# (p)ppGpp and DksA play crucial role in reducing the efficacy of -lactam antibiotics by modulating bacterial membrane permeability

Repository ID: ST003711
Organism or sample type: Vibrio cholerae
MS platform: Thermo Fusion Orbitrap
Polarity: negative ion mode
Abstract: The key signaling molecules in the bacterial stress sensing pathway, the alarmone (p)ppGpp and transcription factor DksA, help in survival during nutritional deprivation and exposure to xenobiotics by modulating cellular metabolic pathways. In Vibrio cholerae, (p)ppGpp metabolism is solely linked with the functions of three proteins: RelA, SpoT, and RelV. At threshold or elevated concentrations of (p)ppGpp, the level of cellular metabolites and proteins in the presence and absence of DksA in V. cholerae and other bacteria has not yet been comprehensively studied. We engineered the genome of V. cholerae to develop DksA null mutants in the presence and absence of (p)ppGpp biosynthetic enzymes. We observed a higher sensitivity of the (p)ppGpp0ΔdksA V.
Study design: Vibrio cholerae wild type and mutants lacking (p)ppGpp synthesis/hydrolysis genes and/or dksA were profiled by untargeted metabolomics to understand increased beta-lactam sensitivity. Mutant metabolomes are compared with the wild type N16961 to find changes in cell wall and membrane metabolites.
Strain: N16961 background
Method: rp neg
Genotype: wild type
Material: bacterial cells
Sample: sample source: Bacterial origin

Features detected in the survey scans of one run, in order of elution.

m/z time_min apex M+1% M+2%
664.0566 2.88 4.5e3 - -
556.8161 2.88 3.9e3 - -
433.8370 2.88 3.6e3 - -
201.1133 2.88 3.3e3 - -
126.0195 2.88 3.2e3 - -
104.9281 2.88 3.1e3 - -
363.8930 2.88 3.0e3 - -
433.8713 2.88 2.6e3 - -
246.9265 2.91 3.4e3 - -
74.0245 2.91 2.8e3 - -
103.0399 2.94 2.4e4 - -
205.9359 2.94 1.5e4 - -
201.8021 2.94 4.8e3 - -
223.9021 2.94 4.7e3 - -
255.9185 2.94 3.5e3 - -
184.9856 2.94 3.3e3 - -
147.9391 2.94 2.9e3 - -
324.8589 2.94 2.4e3 - -
162.9822 2.97 2.2e4 - -
142.9961 2.97 1.2e4 - -
289.1044 2.97 4.2e3 - -
183.9131 2.97 2.9e3 - -
139.0035 2.97 2.9e3 - -
360.8575 2.97 2.7e3 - -
257.0781 3.00 3.0e4 - -
161.0454 3.00 1.5e4 - -
118.9924 3.00 1.1e4 - -
263.8896 3.00 7.3e3 - -
389.0370 3.00 6.3e3 - -
90.7736 3.00 6.1e3 - -
123.0198 3.00 3.8e3 - -
264.9347 3.00 3.8e3 - -
342.8251 3.00 3.0e3 - -
324.9082 3.00 2.8e3 - -
94.9948 3.00 2.8e3 - -
91.0141 3.03 1.7e4 - -
252.9968 3.03 1.6e4 - -
261.8925 3.03 1.1e4 - -
281.9502 3.03 7.9e3 - -
215.8868 3.03 5.5e3 - -
271.9214 3.03 5.5e3 - -
217.8840 3.03 5.2e3 - -
162.0420 3.03 4.4e3 - -
369.8612 3.03 3.3e3 - -
197.8522 3.03 2.8e3 - -
437.8485 3.03 2.7e3 - -
205.0354 3.06 4.9e3 - -
343.8674 3.06 4.2e3 - -
330.8994 3.06 3.9e3 - -
172.0979 3.06 3.1e3 - -
146.9232 3.09 2.6e4 - -
246.0621 3.09 1.5e4 - -
633.1270 3.09 1.3e4 30 -
507.8761 3.09 4.4e3 - -
196.8848 3.09 3.9e3 - -
182.9546 3.09 3.7e3 - -
257.9184 3.09 3.6e3 - -
311.9439 3.09 3.1e3 - -
225.9266 3.09 2.8e3 - -
288.0727 3.12 1.6e4 - -
655.1091 3.12 5.7e3 - -
228.0515 3.12 4.4e3 - -
136.8941 3.12 3.4e3 - -
160.8926 3.12 3.0e3 - -
336.8590 3.12 2.4e3 - -
288.9366 3.12 2.2e3 - -
218.0493 3.15 6.8e3 - -
266.8509 3.15 4.5e3 - -
193.0353 3.15 4.4e3 - -
391.8879 3.15 4.1e3 - -
192.9326 3.15 4.0e3 - -
118.9314 3.15 2.9e3 - -
156.0301 3.15 2.3e3 - -
375.8437 3.18 9.9e3 - -
334.8804 3.18 3.9e3 - -
123.0198 3.18 3.6e3 - -
227.9668 3.18 3.1e3 - -
410.8125 3.18 2.9e3 - -
199.0725 3.18 2.7e3 - -
218.0671 3.21 1.3e4 - -
95.0249 3.21 4.6e3 - -
256.8221 3.21 4.1e3 - -
220.8453 3.21 3.8e3 - -
173.1182 3.21 3.6e3 - -
385.8680 3.21 3.5e3 - -
244.9855 3.21 3.4e3 - -
107.9936 3.21 2.8e3 - -
250.9211 3.21 2.8e3 - -
128.9594 3.24 2.6e4 - -
129.0556 3.24 2.4e4 - -
91.0115 3.24 1.5e4 - -
277.8769 3.24 1.1e4 - -
115.0147 3.24 5.9e3 - -
403.8787 3.24 5.2e3 - -
292.8702 3.24 3.8e3 - -
247.8849 3.24 3.4e3 - -
337.0446 3.24 3.0e3 - -
372.9032 3.24 3.0e3 - -
212.8847 3.27 4.0e3 - -
472.8338 3.27 3.7e3 - -
387.8756 3.27 3.5e3 - -
124.0402 3.27 3.4e3 - -
393.8500 3.27 3.2e3 - -
116.0351 3.30 2.9e4 - -
72.9929 3.30 2.3e4 - -
91.0141 3.30 1.8e4 - -
112.9992 3.30 1.7e4 - -
343.9063 3.30 4.0e3 - -
112.0038 3.30 3.6e3 - -
365.8495 3.30 3.2e3 - -
375.8781 3.33 1.4e4 - -
223.8395 3.33 6.4e3 - -
113.0606 3.33 4.9e3 - -
118.9923 3.33 3.3e3 - -
161.8424 3.33 3.1e3 - -
342.9478 3.33 2.4e3 - -
424.8183 3.36 8.9e3 - -
456.8790 3.36 4.0e3 - -
560.7935 3.36 3.3e3 - -
556.8164 3.36 3.2e3 - -
125.0242 3.36 3.0e3 - -
237.8977 3.36 2.7e3 - -
134.0471 3.38 3.3e4 - -
91.2350 3.38 8.9e3 - -
377.0056 3.38 3.7e3 - -
264.9346 3.38 3.7e3 - -
240.9110 3.38 3.4e3 - -
232.9446 3.38 3.3e3 - -
215.8868 3.38 2.6e3 - -
598.8541 3.38 2.5e3 - -
112.9708 3.38 2.3e3 - -
213.0381 3.41 7.6e3 - -
365.8890 3.41 5.1e3 - -
530.8660 3.41 4.5e3 - -
401.8524 3.41 4.5e3 - -
183.9131 3.41 3.7e3 - -
460.8214 3.41 3.0e3 - -
338.8594 3.41 2.7e3 - -
311.1000 3.44 6.7e3 - -
323.9095 3.44 4.9e3 - -
336.8590 3.44 3.9e3 - -
92.0097 3.44 3.8e3 - -
201.1132 3.44 3.4e3 - -
263.9555 3.44 3.1e3 - -
146.9232 3.47 2.3e4 - -
163.9287 3.47 7.6e3 - -
182.9000 3.47 4.8e3 - -
146.9340 3.47 4.3e3 - -
179.0349 3.47 3.9e3 - -
197.8522 3.47 2.7e3 - -
110.9850 3.47 2.6e3 - -
90.9771 3.47 2.3e3 - -
370.8864 3.50 4.6e3 - -
342.8250 3.50 4.3e3 - -
511.8530 3.50 3.8e3 - -
216.9373 3.50 3.4e3 - -
105.9357 3.50 3.4e3 - -
439.8887 3.53 8.3e3 - -
141.0190 3.53 3.3e3 - -
94.9948 3.56 4.4e3 - -
181.0717 3.56 3.0e3 - -
437.8485 3.56 2.9e3 - -
192.9288 3.59 3.0e4 - -
170.0458 3.59 2.8e4 - -
210.0384 3.59 8.9e3 - -
320.9039 3.59 7.4e3 - -
387.1147 3.59 3.4e3 - -
117.9356 3.59 2.8e3 - -
265.8900 3.59 2.3e3 - -
159.0298 3.62 1.5e4 - -
421.8837 3.62 7.3e3 - -
255.9220 3.62 4.8e3 - -
88.0120 3.62 4.5e3 - -
147.9418 3.62 3.8e3 - -
223.9019 3.62 3.7e3 - -
301.9184 3.62 3.1e3 - -
199.0975 3.62 3.1e3 - -
463.8963 3.62 2.8e3 - -
226.8999 3.62 2.7e3 - -
269.8452 3.65 6.8e3 - -
343.8674 3.65 4.0e3 - -
291.8836 3.65 3.4e3 - -
700.0779 3.65 3.3e3 - -
574.7597 3.65 2.7e3 - -
91.0143 3.68 1.3e4 - -
232.9319 3.68 1.1e4 - -
346.0561 3.68 6.0e3 - -
100.0038 3.68 5.4e3 - -
124.0402 3.68 4.5e3 - -
511.8533 3.68 4.4e3 - -
208.9368 3.68 3.8e3 - -
178.9043 3.68 3.2e3 - -
304.9091 3.68 3.0e3 - -
102.9486 3.71 1.6e4 - -
388.8914 3.71 6.5e3 - -
460.8561 3.71 5.4e3 - -
256.8221 3.71 5.1e3 - -
300.9024 3.71 3.7e3 - -
240.9110 3.71 2.9e3 - -
288.9367 3.71 2.6e3 - -
